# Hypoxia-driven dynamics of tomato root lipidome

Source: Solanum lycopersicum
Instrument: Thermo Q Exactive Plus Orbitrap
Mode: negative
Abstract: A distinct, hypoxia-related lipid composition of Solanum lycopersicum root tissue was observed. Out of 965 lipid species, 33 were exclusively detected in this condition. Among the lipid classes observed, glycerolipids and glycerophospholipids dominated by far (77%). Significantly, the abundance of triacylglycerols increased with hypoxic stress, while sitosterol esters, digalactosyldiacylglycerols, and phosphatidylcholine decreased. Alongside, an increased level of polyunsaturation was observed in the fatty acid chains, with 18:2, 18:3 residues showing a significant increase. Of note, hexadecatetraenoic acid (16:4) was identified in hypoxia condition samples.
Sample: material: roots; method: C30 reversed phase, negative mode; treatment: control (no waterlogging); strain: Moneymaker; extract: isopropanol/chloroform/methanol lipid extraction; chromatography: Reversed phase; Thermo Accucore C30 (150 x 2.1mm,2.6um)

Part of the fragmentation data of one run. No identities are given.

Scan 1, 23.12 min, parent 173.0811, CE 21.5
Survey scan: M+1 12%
mz 57.0329 intens 6
mz 59.0123 intens 10
mz 99.9244 intens 12
mz 105.9921 intens 3
mz 111.0802 intens 50
mz 116.9270 intens 10
mz 129.0535 intens 4
mz 129.0908 intens 5
mz 129.8779 intens 9
mz 155.8866 intens 4
mz 173.0810 intens 100

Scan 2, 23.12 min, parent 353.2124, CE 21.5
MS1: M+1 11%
mz 52.8209 intens 2
mz 60.4581 intens 2
mz 63.7175 intens 2
mz 67.9240 intens 2
mz 70.2902 intens 8
mz 70.2946 intens 8
mz 79.2618 intens 2
mz 92.7015 intens 2
mz 128.8806 intens 2
mz 144.4376 intens 2
mz 353.2122 intens 100

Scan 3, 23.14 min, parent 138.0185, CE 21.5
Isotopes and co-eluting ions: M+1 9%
mz 107.1326 intens 2
mz 108.0203 intens 11
mz 138.0184 intens 100

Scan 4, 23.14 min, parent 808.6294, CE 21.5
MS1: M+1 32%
mz 68.9942 intens 12
mz 112.9842 intens 100

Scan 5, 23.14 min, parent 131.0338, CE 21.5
mz 58.9084 intens 6
mz 71.0098 intens 19
mz 85.0645 intens 11
mz 87.0438 intens 42
mz 99.9244 intens 43
mz 105.1241 intens 5
mz 113.9249 intens 100
mz 114.8777 intens 7
mz 131.0340 intens 25

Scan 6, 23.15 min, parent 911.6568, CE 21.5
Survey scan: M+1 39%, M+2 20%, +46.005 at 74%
mz 147.0552 intens 3
mz 163.0324 intens 18
mz 287.1226 intens 38
mz 450.1107 intens 1
mz 521.4030 intens 1
mz 620.1536 intens 1
mz 645.3933 intens 11
mz 673.4275 intens 11
mz 883.6578 intens 2
mz 911.6551 intens 100

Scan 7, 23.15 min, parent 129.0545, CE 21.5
mz 74.1075 intens 25
mz 84.9832 intens 29
mz 85.0278 intens 100
mz 93.9377 intens 31
mz 99.9244 intens 74
mz 101.0229 intens 34

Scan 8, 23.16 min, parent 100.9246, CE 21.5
mz 99.9244 intens 35
mz 100.8976 intens 1
mz 100.9246 intens 35
mz 100.9322 intens 100
mz 100.9653 intens 1

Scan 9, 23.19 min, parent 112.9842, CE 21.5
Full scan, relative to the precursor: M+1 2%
mz 68.9943 intens 100
mz 112.9843 intens 9

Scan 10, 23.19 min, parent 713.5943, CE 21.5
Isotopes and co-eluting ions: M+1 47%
mz 68.0555 intens 89
mz 81.0218 intens 90
mz 87.8651 intens 77
mz 307.2314 intens 97
mz 513.9724 intens 100

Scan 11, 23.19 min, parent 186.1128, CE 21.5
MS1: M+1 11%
mz 59.0122 intens 3
mz 70.9774 intens 13
mz 74.9323 intens 2
mz 125.0959 intens 50
mz 139.8883 intens 3
mz 142.8970 intens 14
mz 158.8919 intens 16
mz 186.1127 intens 100

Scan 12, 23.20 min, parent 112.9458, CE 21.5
mz 68.9943 intens 100

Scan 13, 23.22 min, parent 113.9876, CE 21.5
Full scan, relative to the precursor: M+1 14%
mz 57.0330 intens 2
mz 59.0486 intens 3
mz 68.9943 intens 100
mz 69.9976 intens 98
mz 70.0282 intens 2
mz 78.9557 intens 2
mz 97.9297 intens 16
mz 113.9875 intens 18

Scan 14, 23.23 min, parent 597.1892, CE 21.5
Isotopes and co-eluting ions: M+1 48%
mz 72.8957 intens 4
mz 100.9322 intens 21
mz 112.9842 intens 14
mz 115.9193 intens 42
mz 138.0763 intens 4
mz 158.9745 intens 100
mz 167.9566 intens 5
mz 400.1483 intens 4

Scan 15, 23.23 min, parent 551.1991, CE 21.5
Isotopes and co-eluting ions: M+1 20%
mz 68.9943 intens 10
mz 76.8835 intens 3
mz 112.9842 intens 100
mz 129.0172 intens 3
mz 138.9265 intens 3
mz 149.0897 intens 3
mz 164.8038 intens 3
mz 272.7314 intens 3
mz 283.2669 intens 3
mz 394.6946 intens 3
mz 500.3700 intens 3

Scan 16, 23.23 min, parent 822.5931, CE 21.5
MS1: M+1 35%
mz 100.9322 intens 15
mz 115.9193 intens 43
mz 158.9745 intens 100
mz 565.0328 intens 2

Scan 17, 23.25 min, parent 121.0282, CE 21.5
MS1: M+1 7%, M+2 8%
mz 71.1000 intens 3
mz 98.0742 intens 3
mz 121.0283 intens 100

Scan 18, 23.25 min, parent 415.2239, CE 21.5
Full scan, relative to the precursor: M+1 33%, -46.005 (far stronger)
mz 70.8861 intens 52
mz 70.8902 intens 100
mz 130.1673 intens 27
mz 136.9041 intens 28
mz 166.0315 intens 28
mz 248.7194 intens 26
mz 300.9303 intens 25
mz 356.6517 intens 35

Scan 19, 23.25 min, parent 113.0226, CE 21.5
mz 68.9943 intens 100

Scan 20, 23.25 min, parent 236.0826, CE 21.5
mz 68.9155 intens 100
mz 68.9197 intens 58
mz 87.9236 intens 7
mz 88.0199 intens 5
mz 91.9298 intens 21
mz 95.0674 intens 5
mz 103.9189 intens 18
mz 107.9250 intens 8
mz 145.9305 intens 7
mz 174.0090 intens 19
mz 176.0242 intens 70
mz 178.0399 intens 90
mz 190.9281 intens 11
mz 203.9402 intens 12
mz 204.9411 intens 9
mz 236.0826 intens 16

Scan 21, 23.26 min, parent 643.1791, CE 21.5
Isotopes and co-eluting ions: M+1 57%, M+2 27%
mz 70.9771 intens 16
mz 70.9815 intens 7
mz 100.9321 intens 15
mz 115.9194 intens 48
mz 158.9744 intens 100
mz 222.1731 intens 3
mz 629.0326 intens 5

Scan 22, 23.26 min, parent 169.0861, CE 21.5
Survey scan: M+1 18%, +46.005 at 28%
mz 61.9779 intens 7
mz 71.0486 intens 8
mz 97.0643 intens 9
mz 125.0960 intens 100
mz 169.0859 intens 52

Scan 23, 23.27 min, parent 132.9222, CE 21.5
mz 100.9322 intens 8
mz 115.9194 intens 100
mz 116.9195 intens 5
mz 132.9222 intens 19

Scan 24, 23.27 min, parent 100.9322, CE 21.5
mz 99.9244 intens 31
mz 100.8991 intens 1
mz 100.9246 intens 32
mz 100.9322 intens 100
mz 100.9669 intens 1

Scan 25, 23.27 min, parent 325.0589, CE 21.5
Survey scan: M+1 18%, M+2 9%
mz 70.8926 intens 1
mz 161.0166 intens 1
mz 162.0247 intens 29
mz 163.0325 intens 16
mz 325.0588 intens 100

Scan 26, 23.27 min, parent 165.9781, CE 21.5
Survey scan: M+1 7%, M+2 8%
mz 134.0057 intens 1
mz 165.9781 intens 100

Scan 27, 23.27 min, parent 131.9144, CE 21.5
mz 99.9242 intens 8
mz 100.9323 intens 6
mz 115.9194 intens 100

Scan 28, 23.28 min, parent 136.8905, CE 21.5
mz 93.0331 intens 45
mz 136.8905 intens 100

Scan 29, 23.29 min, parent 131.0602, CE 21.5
mz 85.0645 intens 7
mz 87.0438 intens 21
mz 98.9374 intens 5
mz 99.9243 intens 27
mz 113.9249 intens 68
mz 131.0605 intens 100

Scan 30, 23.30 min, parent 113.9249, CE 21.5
mz 57.0331 intens 2
mz 59.0487 intens 1
mz 68.9943 intens 58
mz 69.9976 intens 46
mz 97.9298 intens 11
mz 113.9249 intens 100

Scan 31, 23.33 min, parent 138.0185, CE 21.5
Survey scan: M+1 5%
mz 66.0066 intens 2
mz 108.0205 intens 10
mz 138.0184 intens 100

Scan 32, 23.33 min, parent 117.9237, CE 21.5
mz 99.9244 intens 55
mz 100.9244 intens 9
mz 101.9230 intens 2
mz 117.9273 intens 100

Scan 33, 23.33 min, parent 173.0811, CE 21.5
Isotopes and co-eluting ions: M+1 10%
mz 57.0331 intens 5
mz 59.0123 intens 10
mz 81.8920 intens 4
mz 99.9243 intens 11
mz 111.0802 intens 56
mz 115.9194 intens 11
mz 116.9273 intens 10
mz 129.0902 intens 5
mz 129.8784 intens 10
mz 145.0334 intens 4
mz 156.8939 intens 4
mz 173.0812 intens 100

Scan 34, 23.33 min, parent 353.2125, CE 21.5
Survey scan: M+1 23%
mz 69.5727 intens 6
mz 69.5769 intens 20
mz 95.4048 intens 2
mz 253.0724 intens 2
mz 281.6393 intens 2
mz 297.5109 intens 2
mz 353.2122 intens 100

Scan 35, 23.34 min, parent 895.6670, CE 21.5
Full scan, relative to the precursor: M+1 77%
mz 93.9852 intens 51
mz 163.0319 intens 100
mz 198.8637 intens 56
mz 419.9158 intens 57
mz 665.8826 intens 50
mz 771.2787 intens 61
mz 834.0724 intens 57

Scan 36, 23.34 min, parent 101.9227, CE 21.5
mz 94.0448 intens 2
mz 97.0831 intens 3
mz 99.9244 intens 93
mz 101.9226 intens 100

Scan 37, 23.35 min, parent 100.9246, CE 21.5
mz 99.9243 intens 32
mz 100.9020 intens 1
mz 100.9246 intens 35
mz 100.9322 intens 100
mz 100.9662 intens 1

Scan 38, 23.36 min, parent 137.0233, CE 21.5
mz 50.9699 intens 5
mz 93.0331 intens 100
mz 108.0199 intens 11
mz 137.0233 intens 99

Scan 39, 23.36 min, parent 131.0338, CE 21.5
mz 71.0270 intens 20
mz 85.0647 intens 11
mz 87.0435 intens 31
mz 99.9243 intens 37
mz 113.9250 intens 100
mz 131.0338 intens 13

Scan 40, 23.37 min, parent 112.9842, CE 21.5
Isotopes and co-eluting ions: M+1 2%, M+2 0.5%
mz 68.9943 intens 100
mz 112.9842 intens 10

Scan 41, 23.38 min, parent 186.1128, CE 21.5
mz 125.0958 intens 56
mz 139.8884 intens 4
mz 142.8969 intens 17
mz 158.8920 intens 35
mz 169.1207 intens 3
mz 186.1128 intens 100

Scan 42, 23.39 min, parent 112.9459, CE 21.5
mz 68.9942 intens 100

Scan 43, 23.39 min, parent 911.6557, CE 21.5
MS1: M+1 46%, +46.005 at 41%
mz 163.0326 intens 16
mz 184.9854 intens 2
mz 194.1709 intens 2
mz 219.1674 intens 3
mz 279.2336 intens 5
mz 283.2668 intens 2
mz 287.1221 intens 18
mz 368.6602 intens 2
mz 423.6509 intens 2
mz 487.1566 intens 2
mz 645.3958 intens 7
mz 673.4280 intens 8
mz 883.6600 intens 3
mz 911.6573 intens 100

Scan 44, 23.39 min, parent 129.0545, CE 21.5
mz 84.9371 intens 32
mz 84.9835 intens 29
mz 85.0281 intens 100
mz 99.9244 intens 82
mz 101.0225 intens 33
mz 129.0543 intens 28

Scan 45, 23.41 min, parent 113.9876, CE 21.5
mz 57.0330 intens 3
mz 59.0486 intens 6
mz 68.9943 intens 100
mz 69.9976 intens 74
mz 97.9299 intens 32
mz 113.9877 intens 21

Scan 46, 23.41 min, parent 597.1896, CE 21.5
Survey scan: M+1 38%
mz 100.9323 intens 19
mz 112.9843 intens 9
mz 115.9194 intens 40
mz 122.8473 intens 3
mz 158.9746 intens 100
mz 258.9685 intens 4

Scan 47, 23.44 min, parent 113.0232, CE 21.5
mz 68.9943 intens 100
mz 69.2929 intens 3

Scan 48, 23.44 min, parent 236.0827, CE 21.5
mz 61.9203 intens 6
mz 91.9298 intens 17
mz 103.9188 intens 20
mz 107.9247 intens 14
mz 145.9289 intens 10
mz 150.0913 intens 7
mz 162.8924 intens 9
mz 174.0087 intens 22
mz 176.0243 intens 95
mz 178.0400 intens 100
mz 183.8101 intens 6
mz 194.0345 intens 7
mz 203.9409 intens 12
mz 204.9397 intens 16
mz 236.0831 intens 19

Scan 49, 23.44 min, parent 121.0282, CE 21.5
mz 52.9760 intens 2
mz 121.0282 intens 100

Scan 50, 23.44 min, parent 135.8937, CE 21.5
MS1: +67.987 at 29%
mz 67.5292 intens 4
mz 70.7323 intens 9
mz 70.7365 intens 17
mz 81.1783 intens 5
mz 93.0330 intens 11
mz 105.2461 intens 4
mz 113.2157 intens 5
mz 115.8587 intens 4
mz 122.2140 intens 4
mz 135.8936 intens 100

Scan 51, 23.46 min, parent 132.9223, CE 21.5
mz 100.9322 intens 10
mz 115.9194 intens 100
mz 116.9193 intens 4
mz 132.9222 intens 19

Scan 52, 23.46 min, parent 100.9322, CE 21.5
mz 99.9244 intens 28
mz 100.9247 intens 30
mz 100.9322 intens 100
mz 100.9649 intens 1

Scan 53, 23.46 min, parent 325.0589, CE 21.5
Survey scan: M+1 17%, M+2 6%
mz 70.8957 intens 1
mz 161.0173 intens 1
mz 162.0247 intens 30
mz 163.0325 intens 15
mz 325.0589 intens 100

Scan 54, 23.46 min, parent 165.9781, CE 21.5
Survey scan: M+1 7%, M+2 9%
mz 57.9745 intens 1
mz 134.0056 intens 1
mz 165.9781 intens 100

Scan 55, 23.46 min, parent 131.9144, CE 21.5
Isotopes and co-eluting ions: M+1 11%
mz 99.9243 intens 8
mz 100.9322 intens 5
mz 115.9194 intens 100

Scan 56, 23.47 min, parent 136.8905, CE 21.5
mz 68.8855 intens 1
mz 84.9294 intens 1
mz 93.0333 intens 19
mz 95.1162 intens 1
mz 136.8905 intens 100

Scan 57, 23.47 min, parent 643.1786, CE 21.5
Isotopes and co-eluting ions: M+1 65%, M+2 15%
mz 70.9787 intens 15
mz 99.0928 intens 3
mz 100.9321 intens 21
mz 115.9193 intens 54
mz 158.9745 intens 100
mz 298.6848 intens 3
mz 367.3607 intens 3
mz 463.0417 intens 3

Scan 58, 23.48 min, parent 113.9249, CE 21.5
mz 57.0329 intens 2
mz 59.0488 intens 1
mz 68.9943 intens 46
mz 69.9976 intens 39
mz 97.9299 intens 15
mz 113.9249 intens 100

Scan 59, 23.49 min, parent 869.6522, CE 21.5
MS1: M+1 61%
mz 158.9748 intens 79
mz 163.0330 intens 77
mz 317.9111 intens 81
mz 353.7605 intens 79
mz 630.1349 intens 74
mz 660.4888 intens 76
mz 754.5056 intens 89
mz 775.0115 intens 83
mz 869.6392 intens 100

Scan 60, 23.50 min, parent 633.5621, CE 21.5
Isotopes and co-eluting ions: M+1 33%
mz 56.0676 intens 2
mz 68.9007 intens 2
mz 299.2884 intens 2
mz 633.5620 intens 100

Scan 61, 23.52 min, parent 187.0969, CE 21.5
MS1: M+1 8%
mz 59.0122 intens 2
mz 99.9245 intens 3
mz 115.9192 intens 3
mz 125.0959 intens 50
mz 126.0999 intens 5
mz 142.8971 intens 19
mz 143.0708 intens 3
mz 143.8979 intens 17
mz 158.8921 intens 24
mz 159.8929 intens 33
mz 169.0869 intens 3
mz 177.8675 intens 2
mz 187.0971 intens 100

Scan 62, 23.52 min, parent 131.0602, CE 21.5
mz 71.0119 intens 3
mz 85.0646 intens 6
mz 87.0436 intens 19
mz 99.9246 intens 18
mz 113.9249 intens 61
mz 131.0605 intens 100

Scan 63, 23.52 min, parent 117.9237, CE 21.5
mz 99.9244 intens 55
mz 100.9245 intens 9
mz 101.9225 intens 2
mz 117.9273 intens 100

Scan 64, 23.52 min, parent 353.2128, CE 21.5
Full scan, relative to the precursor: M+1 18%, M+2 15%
mz 69.9477 intens 16
mz 69.9519 intens 4
mz 85.8732 intens 2
mz 135.9514 intens 2
mz 225.8747 intens 2
mz 290.2340 intens 2
mz 353.2123 intens 100

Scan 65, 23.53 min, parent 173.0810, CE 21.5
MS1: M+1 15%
mz 59.0123 intens 10
mz 92.8693 intens 3
mz 99.9244 intens 6
mz 110.1281 intens 3
mz 111.0801 intens 42
mz 115.9193 intens 5
mz 116.9273 intens 9
mz 127.1113 intens 6
mz 129.8777 intens 13
mz 173.0810 intens 100

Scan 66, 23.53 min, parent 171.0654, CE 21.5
mz 114.9794 intens 13
mz 127.0755 intens 100
mz 151.8754 intens 14
mz 171.0649 intens 77

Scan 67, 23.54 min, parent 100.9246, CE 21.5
mz 99.9244 intens 35
mz 100.8985 intens 1
mz 100.9246 intens 36
mz 100.9322 intens 100
mz 100.9666 intens 1

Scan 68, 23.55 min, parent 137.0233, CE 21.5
mz 53.1626 intens 6
mz 70.2017 intens 55
mz 93.0331 intens 84
mz 137.0233 intens 100

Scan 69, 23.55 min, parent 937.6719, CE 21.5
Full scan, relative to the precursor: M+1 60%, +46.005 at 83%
mz 147.0555 intens 4
mz 163.0325 intens 19
mz 287.1225 intens 20
mz 333.1293 intens 4
mz 389.1551 intens 3
mz 407.1632 intens 2
mz 645.4343 intens 2
mz 671.4133 intens 12
mz 673.4269 intens 20
mz 909.6799 intens 2
mz 937.6714 intens 100

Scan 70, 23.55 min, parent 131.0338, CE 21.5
mz 85.0644 intens 23
mz 87.0436 intens 71
mz 99.9244 intens 41
mz 113.9248 intens 100
mz 131.0337 intens 21

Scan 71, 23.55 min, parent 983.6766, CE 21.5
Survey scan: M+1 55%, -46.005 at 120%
mz 83.0987 intens 6
mz 121.1209 intens 6
mz 145.1920 intens 6
mz 163.0326 intens 17
mz 166.8110 intens 6
mz 287.1212 intens 9
mz 293.2715 intens 6
mz 440.8372 intens 6
mz 878.6207 intens 7
mz 937.6717 intens 100

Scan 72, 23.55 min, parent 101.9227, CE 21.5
mz 57.0331 intens 10
mz 71.0457 intens 26
mz 99.9243 intens 100
mz 101.9228 intens 97

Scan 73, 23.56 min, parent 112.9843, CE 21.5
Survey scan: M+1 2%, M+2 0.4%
mz 68.9942 intens 100
mz 112.9842 intens 9

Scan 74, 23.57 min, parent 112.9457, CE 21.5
mz 68.9943 intens 100
